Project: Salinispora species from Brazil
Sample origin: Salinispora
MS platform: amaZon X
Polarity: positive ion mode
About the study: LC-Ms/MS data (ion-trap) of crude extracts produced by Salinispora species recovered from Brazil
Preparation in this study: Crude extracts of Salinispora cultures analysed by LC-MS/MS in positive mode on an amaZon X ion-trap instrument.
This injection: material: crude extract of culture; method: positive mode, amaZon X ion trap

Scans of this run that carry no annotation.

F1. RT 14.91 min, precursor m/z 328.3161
310.2086	999
230.0682	532
212.0371	491
311.1702	143
231.1090	67
214.9607	57
301.0544	39
213.2107	38

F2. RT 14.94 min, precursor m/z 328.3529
212.0586	999
310.1730	849
230.0922	357
311.1986	324
212.2604	147
231.1630	110
213.0863	101
310.3239	97
228.1175	37
316.1480	20

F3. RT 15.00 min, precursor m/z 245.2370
217.0501	999

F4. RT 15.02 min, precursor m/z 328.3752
310.1933	999
212.1239	990
230.1485	374
311.1884	310

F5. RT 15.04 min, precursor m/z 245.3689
217.1684	999

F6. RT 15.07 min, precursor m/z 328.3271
310.2055	999
311.1577	311
212.1223	233
229.8976	77
230.1744	65

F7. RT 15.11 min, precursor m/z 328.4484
310.1603	999
311.1950	187
310.3390	158
212.1185	146
230.0761	89

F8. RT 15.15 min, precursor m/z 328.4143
310.1638	999
212.0563	699
230.1584	442
215.1483	56
231.0852	31

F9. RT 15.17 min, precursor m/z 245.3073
216.9856	999
217.1771	635

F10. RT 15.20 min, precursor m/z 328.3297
310.1597	999
212.1349	603
230.1403	359
320.0543	109

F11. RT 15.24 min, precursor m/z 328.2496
310.1783	999
212.0687	295
311.0857	233
230.1352	203
215.0757	131
231.0943	73
243.1228	62
244.1174	62
213.1115	56
242.8976	44
203.1480	34
287.0853	31
239.1782	27

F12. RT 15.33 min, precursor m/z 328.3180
310.1772	999
212.0692	792
230.1121	252
311.1093	106
311.2954	31

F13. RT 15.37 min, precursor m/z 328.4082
310.1190	999
212.0868	837
215.1168	249
310.2452	175
231.1170	90
285.0846	66
230.0851	50

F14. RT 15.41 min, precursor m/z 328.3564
310.2579	999
212.0798	349
311.2079	202
230.1168	174

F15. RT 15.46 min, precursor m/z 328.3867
310.1837	999
212.0737	985
210.0237	176
230.1691	65
229.8667	60
212.9908	57
311.0542	37

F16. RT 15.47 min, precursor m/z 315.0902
297.0465	999
259.0235	898
284.0858	727
275.9919	527
269.0542	394
274.0539	284
298.0531	162
305.8970	143
217.9892	46

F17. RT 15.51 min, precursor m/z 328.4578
310.1587	999
212.1024	326
230.1430	289
311.1709	207
235.9943	65
231.0846	31

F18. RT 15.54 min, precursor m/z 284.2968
267.0797	999
239.1149	197

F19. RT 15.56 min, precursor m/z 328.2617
310.1488	999
230.0401	561
243.0420	528
214.9703	270
310.3382	149
212.0731	147
204.0875	130
215.1797	115
230.1819	81
266.7419	58
211.1171	51
282.0252	48

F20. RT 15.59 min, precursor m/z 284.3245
267.0542	999
238.9646	713
240.1164	221
239.1036	168

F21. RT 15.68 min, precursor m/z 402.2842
384.0907	999
310.0931	806
300.1189	354
230.0376	238
340.1206	207
385.1227	126
311.0684	83
341.1364	71
301.0819	37
366.0900	35
340.2554	29
328.0071	25

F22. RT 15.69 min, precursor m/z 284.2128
268.0546	999
265.1586	668
239.0124	656
267.0417	23

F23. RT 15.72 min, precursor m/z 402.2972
384.1192	999
310.0742	767
300.1110	350
230.0018	323
340.1429	136
385.1249	97
311.0486	91
341.1523	50
328.0797	39
366.1230	34
322.1070	24
231.0081	23
358.1715	23
348.1245	21
301.1564	20

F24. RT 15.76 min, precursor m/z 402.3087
384.1088	999
310.0465	862
300.1095	350
229.9957	193
340.1313	173
385.1332	104
311.1182	103
366.1165	45
301.1026	31
310.2354	29
341.1106	25

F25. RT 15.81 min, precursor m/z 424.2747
362.1357	999
406.1172	694
322.0721	339
350.0472	293
363.1224	133
242.0880	86
407.1219	61
351.1401	47
353.9624	37
270.2081	34
293.0234	32
378.1760	30
321.3046	29
323.0193	28
407.2655	27
332.1020	26
406.7629	26
356.1172	25
216.0616	24
243.1169	24
405.2392	23
363.3277	23
252.9904	23
217.1031	20

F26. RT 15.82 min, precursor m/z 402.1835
310.0782	999
384.1110	984
300.0963	398
230.0280	227
340.1400	146
311.0458	48
385.1184	44
366.1276	36
253.9586	31
384.3390	29
322.1258	24

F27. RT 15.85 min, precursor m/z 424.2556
362.1061	999
406.1005	564
350.0660	302
322.0721	230
270.0127	142
407.0608	134
363.1382	74
323.1171	67
407.2684	51
344.1581	49
254.0850	49
394.0857	47
268.9919	44
332.0524	43
378.0377	40
216.0856	36
351.0993	35
271.0163	30
304.1003	28
376.0609	26
293.0187	26
292.0294	25
253.0290	24
230.0542	24
200.0514	22
342.0858	21
306.1480	21

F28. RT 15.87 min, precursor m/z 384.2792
310.0716	999
230.0052	545
366.1147	111
348.0676	75
311.0978	64
322.1180	36
275.1173	34
329.0858	33
267.2109	30

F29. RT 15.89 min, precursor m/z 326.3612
230.0232	999
215.0218	780
308.0982	759
280.1053	665
298.0835	539
309.1757	266
243.0385	231
230.9523	148
281.0612	132
280.2955	116
298.8667	102
215.2129	80
282.1039	78
255.9913	53

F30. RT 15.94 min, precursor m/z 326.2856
229.9326	999
215.0350	519
243.1205	338
308.0480	314
251.9918	199
280.1472	178
264.0852	156
230.9917	153
215.9915	147
298.0542	141

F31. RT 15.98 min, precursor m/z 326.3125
308.0373	999
214.9969	879
242.9842	806
230.0047	558
298.0128	359
231.0232	266
255.9608	189
308.2705	126
281.0542	107
279.9293	106
270.1478	106

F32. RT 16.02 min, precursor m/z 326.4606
243.0249	999
215.0005	366
280.0834	332
229.9249	259
216.0544	206
308.0966	198
249.1425	176
298.1795	167
308.9610	136
215.1681	75
230.0000	37

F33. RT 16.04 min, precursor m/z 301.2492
283.1556	999
241.1027	701
282.2481	313
259.0853	191
227.0207	87
265.0479	64

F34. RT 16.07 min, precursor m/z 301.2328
241.0496	999
230.9918	864
263.1479	822
287.0536	384
283.2411	371
245.0483	108

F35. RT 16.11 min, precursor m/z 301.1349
255.0854	999
240.9601	706
283.1798	661
213.0527	230
237.0808	57

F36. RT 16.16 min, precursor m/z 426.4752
273.1255	999
272.1333	407
274.1472	169
370.2081	71
408.0841	33
258.1030	24

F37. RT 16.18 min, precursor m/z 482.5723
354.1009	999
465.1418	750
382.0943	382
328.0445	381
464.2112	290
422.1100	252
447.1885	190
356.1318	184
336.0814	182
314.0790	163
366.1050	136
316.1009	128
452.1369	125
384.0681	117
474.1864	112
421.1194	106
315.0585	106
300.0686	103
330.1855	102
472.7032	97
391.1020	86
419.1205	84
423.0433	82
394.0555	81
461.4609	72
338.0605	66
318.0872	64
341.2314	63

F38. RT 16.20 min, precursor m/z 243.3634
200.0518	999

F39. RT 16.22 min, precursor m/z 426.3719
273.1484	999
272.1355	386
274.1786	158
258.1308	66
370.2283	57
408.1552	50
244.1158	33
356.1125	29
371.1746	25
368.1249	22
366.1158	22

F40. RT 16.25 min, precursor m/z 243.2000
216.1794	999
200.0154	35

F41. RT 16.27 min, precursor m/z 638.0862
619.2084	999
483.1866	474
300.0828	454
465.1162	431
601.1730	373
620.2225	285
577.2178	240
621.1978	229
527.1173	189
625.0974	185
551.6199	185
274.1014	175
484.1615	170
466.1817	160
565.2024	158
554.7109	154
605.7119	151
543.1936	149
395.1218	147
558.1770	147
368.0526	142
405.0586	140
309.1205	132
611.3359	131
591.1448	130
430.0563	130
575.3369	127
426.1465	123

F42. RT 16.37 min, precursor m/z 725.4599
483.2025	999
354.0996	502
311.1125	109
484.1887	35
282.1635	24
354.3513	21

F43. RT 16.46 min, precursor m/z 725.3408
483.1559	999
354.0870	519
311.0889	102
268.1185	27
354.3309	23

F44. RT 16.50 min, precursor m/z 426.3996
273.1521	999
272.1345	441
274.1243	131
310.1298	88
370.2021	64
273.3276	29
408.1499	25
244.1953	22
414.8985	21

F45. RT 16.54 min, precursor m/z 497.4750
354.0657	999
350.0895	622
392.1498	491
420.1010	220
452.0677	185
312.1170	170
355.0434	169
393.1322	120
434.1070	114
411.1061	114
409.9917	111
480.1202	108
311.1555	99
368.9884	90
437.1484	87
462.2423	84
421.1516	80
479.2277	78
380.2109	73
269.0875	70
352.1484	68
403.4926	53
410.1524	53
453.1794	49
288.0870	46
454.3049	45
214.9295	44
313.2099	40

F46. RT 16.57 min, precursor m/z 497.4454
354.0909	999
350.0823	493
392.0910	415
420.1139	372
410.0731	367
480.2610	245
447.0550	217
435.1290	201
383.0545	186
352.0448	180
434.2436	142
354.9066	140
345.1448	133
436.2108	133
355.1492	111
365.9978	105
380.1479	105
362.1457	96
318.1166	90
296.9613	80
409.1204	79
351.0865	76
451.1805	76
427.2423	75
344.2421	71
462.1484	70
370.9918	64
222.1482	60

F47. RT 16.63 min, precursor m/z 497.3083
354.1507	999
452.1264	805
344.1229	743
226.0186	712
421.1087	656
392.0237	471
410.1315	453
316.1170	423
457.5552	386
345.1323	374
479.0754	300
276.0236	265
351.8673	216
436.4302	206
350.1116	200
330.0532	196
289.0225	195
364.1492	189
462.2737	182
461.0852	157
464.1800	151
384.0869	141
311.2107	124
343.0851	109
474.7086	72
420.1193	64
363.0482	62
480.3185	61

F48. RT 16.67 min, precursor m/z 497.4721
354.0815	999
480.2894	400
391.9973	215
354.2135	186
351.0234	178
421.0547	173
479.2801	168
309.9917	165
450.2684	155
478.9937	154
345.1484	152
364.2732	142
452.1799	98
326.0539	91
435.1798	80
355.1758	78
371.7133	78
323.9611	72
311.0227	64
344.1466	59
411.2418	57
438.1476	45
410.1796	39
373.1793	35
349.9891	25

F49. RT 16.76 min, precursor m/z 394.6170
362.1342	999
335.2422	472
377.3358	438
203.0661	313
302.9605	217
226.0523	102

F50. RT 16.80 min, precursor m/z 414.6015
343.2700	999
253.1792	581
399.3106	494
396.2624	404
400.2362	303
344.2335	283
225.1776	256
260.0377	235
400.4179	233
405.1492	225
397.2733	209
220.0709	197
221.2418	194
242.0281	147
222.0546	141
317.2737	126
399.4734	114
267.2103	102
217.1173	97
368.1793	96
398.1432	89
224.1168	81
371.2109	71
225.9921	60
285.1169	56
227.1165	53
379.2736	51
254.1472	49

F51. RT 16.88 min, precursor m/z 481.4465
362.0865	999
338.0867	776
363.1379	546
404.1364	460
405.0931	333
339.1278	237
436.0792	136
381.9662	100
422.1486	84
451.0857	80
393.1166	73
418.3046	72
382.1210	64
382.4324	54
404.2320	50
283.1479	44
243.1479	41
312.1798	36
442.9583	34
463.1144	20
